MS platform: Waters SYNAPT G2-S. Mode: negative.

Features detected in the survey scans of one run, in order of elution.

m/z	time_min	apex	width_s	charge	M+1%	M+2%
624.845	2.50	2.5e2	12	-	-	-
166.867	2.50	2.0e2	12	-	-	-
436.876	2.50	2.0e2	16	-	-	-
776.779	2.50	2.0e2	5	-	-	-
326.838	2.50	1.7e2	8	-	-	-
724.869	2.52	4.8e2	12	-	-	-
408.857	2.52	3.5e2	13	-	-	-
626.781	2.52	2.7e2	11	-	-	-
580.774	2.52	2.7e2	13	-	-	-
239.871	2.52	2.5e2	13	-	-	-
627.779	2.52	2.4e2	6	-	-	-
736.748	2.52	1.7e2	9	-	-	-
175.959	2.53	5.5e2	38	-	-	-
376.887	2.53	3.5e2	10	-	-	-
317.880	2.53	3.4e2	25	-	-	-
245.886	2.53	3.3e2	7	-	-	-
322.866	2.53	3.2e2	6	-	-	-
680.794	2.53	3.2e2	21	-	-	-
388.913	2.53	3.0e2	12	-	-	-
560.789	2.53	2.0e2	7	-	-	-
218.981	2.53	2.0e2	9	-	-	-
458.879	2.55	3.9e2	20	-	-	-
521.911	2.55	3.6e2	51	-	-	-
274.886	2.55	3.6e2	7	-	-	-
624.812	2.55	2.7e2	13	-	-	-
558.792	2.55	2.6e2	40	-	-	-
790.817	2.55	2.5e2	24	-	-	-
324.896	2.55	2.3e2	8	-	-	-
368.889	2.57	4.7e2	42	-	-	-
176.930	2.57	4.7e2	30	-	-	-
451.883	2.57	2.7e2	13	-	-	-
262.926	2.57	2.5e2	17	-	-	-
261.846	2.57	2.3e2	29	-	-	-
308.888	2.57	1.7e2	9	-	-	-
300.901	2.60	3.0e2	13	-	-	-
322.911	2.61	5.8e2	13	-	-	-
150.939	2.61	2.4e2	13	-	-	-
565.809	2.61	2.2e2	9	-	-	-
587.857	2.61	2.0e2	8	-	-	-
261.890	2.63	3.3e2	52	-	-	-
598.850	2.63	3.2e2	15	-	-	-
625.776	2.63	2.2e2	23	-	-	-
712.834	2.63	1.9e2	14	-	-	-
434.904	2.65	3.1e2	10	-	-	-
634.787	2.65	3.0e2	9	-	-	-
576.824	2.65	2.9e2	9	-	-	-
792.761	2.65	2.7e2	8	-	-	-
860.737	2.65	2.6e2	13	-	-	-
543.822	2.65	2.5e2	28	-	-	-
572.850	2.65	2.2e2	11	-	-	-
379.856	2.65	2.0e2	4	-	-	-
284.931	2.67	3.6e2	24	-	-	-
102.949	2.67	3.5e2	23	-	-	-
496.889	2.67	3.4e2	11	-	-	-
556.878	2.67	3.2e2	46	-	-	-
716.809	2.67	3.2e2	26	-	-	-
362.851	2.67	2.7e2	34	-	-	-
161.894	2.67	2.6e2	26	-	-	-
181.977	2.67	2.3e2	13	-	-	-
644.847	2.67	2.1e2	20	-	-	-
508.840	2.68	3.5e2	13	-	-	-
262.892	2.68	2.6e2	22	-	-	-
524.813	2.68	2.1e2	12	-	-	-
330.839	2.68	2.0e2	25	-	-	-
244.882	2.70	3.6e2	7	-	-	-
170.944	2.70	3.4e2	44	-	-	-
854.725	2.70	2.7e2	7	-	-	-
365.887	2.70	2.6e2	46	-	-	-
145.930	2.70	2.2e2	13	-	-	-
524.848	2.70	1.8e2	13	-	-	-
512.877	2.70	1.6e2	5	-	-	-
410.859	2.72	1.7e2	11	-	-	-
254.928	2.73	4.8e2	7	-	-	-
660.852	2.73	3.8e2	11	-	-	-
400.864	2.73	3.6e2	10	-	-	-
159.894	2.73	3.5e2	80	-	-	-
245.877	2.73	2.8e2	23	-	-	-
340.863	2.73	2.7e2	7	-	-	-
180.912	2.73	2.2e2	21	-	-	-
648.812	2.73	2.1e2	11	-	-	-
670.840	2.73	2.0e2	10	-	-	-
728.801	2.73	2.0e2	12	-	-	-
132.868	2.73	1.9e2	9	-	-	-
612.804	2.73	1.7e2	11	-	-	-
444.891	2.75	3.5e2	37	-	-	-
323.218	2.75	3.4e2	8	-	-	-
624.842	2.75	3.0e2	7	-	-	-
676.827	2.75	1.9e2	13	-	-	-
239.871	2.75	1.8e2	9	-	-	-
494.911	2.78	5.6e2	13	-	-	-
158.979	2.78	4.1e2	9	-	-	-
300.904	2.78	3.9e2	27	-	-	-
504.863	2.78	3.5e2	8	-	-	-
341.865	2.78	3.1e2	34	-	-	-
440.854	2.78	2.8e2	15	-	-	-
344.875	2.78	2.8e2	10	-	-	-
664.833	2.78	2.7e2	17	-	-	-
206.897	2.78	2.2e2	16	-	-	-
716.819	2.78	2.2e2	8	-	-	-
322.903	2.80	5.9e2	21	-	-	-
